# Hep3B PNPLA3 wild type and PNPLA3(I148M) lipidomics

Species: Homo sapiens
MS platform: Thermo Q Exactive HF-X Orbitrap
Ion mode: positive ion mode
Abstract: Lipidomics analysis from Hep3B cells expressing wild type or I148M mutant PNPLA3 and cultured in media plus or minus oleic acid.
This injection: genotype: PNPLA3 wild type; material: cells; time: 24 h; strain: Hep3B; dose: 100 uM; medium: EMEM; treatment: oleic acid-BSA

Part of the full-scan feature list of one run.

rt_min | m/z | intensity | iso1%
17.03 | 708.610 | 1.1e6 | 39
17.03 | 751.564 | 6.8e5 | 56
17.04 | 876.647 | 2.0e6 | 49
17.04 | 698.608 | 5.7e5 | -
17.07 | 794.687 | 6.6e6 | 52
17.07 | 834.679 | 6.5e6 | 52
17.11 | 724.605 | 2.2e6 | -
17.11 | 612.608 | 1.6e6 | 50
17.11 | 876.685 | 1.3e6 | -
17.11 | 654.638 | 1.0e6 | 55
17.11 | 863.699 | 8.4e5 | 58
17.11 | 706.681 | 7.4e5 | -
17.11 | 722.609 | 6.0e5 | -
17.12 | 686.585 | 2.8e6 | 45
17.12 | 1318.233 | 2.7e6 | 88
17.12 | 1296.251 | 7.9e5 | 79
17.15 | 802.632 | 5.3e6 | 45
17.16 | 723.602 | 4.4e6 | -
17.20 | 1028.789 | 1.1e6 | 55
17.21 | 729.660 | 2.4e6 | -
17.23 | 662.644 | 2.0e6 | 58
17.23 | 644.634 | 1.9e6 | 44
17.23 | 684.624 | 1.8e6 | -
17.24 | 727.564 | 1.2e6 | 52
17.24 | 624.628 | 1.1e6 | 50
17.24 | 820.703 | 6.7e5 | -
17.26 | 877.690 | 7.8e5 | -
17.27 | 776.653 | 2.1e6 | 55
17.27 | 859.699 | 6.3e5 | -
17.27 | 896.709 | 5.9e5 | 58
17.29 | 844.679 | 6.9e6 | 56
17.30 | 650.643 | 1.4e6 | 45
17.30 | 821.708 | 8.8e5 | 44
17.30 | 794.686 | 8.8e5 | 48
17.30 | 892.675 | 8.1e5 | 59
17.30 | 672.625 | 6.2e5 | -
17.32 | 808.931 | 8.4e5 | -
17.32 | 822.553 | 7.7e5 | -
17.33 | 1011.917 | 4.9e6 | 70
17.33 | 989.861 | 3.3e6 | 74
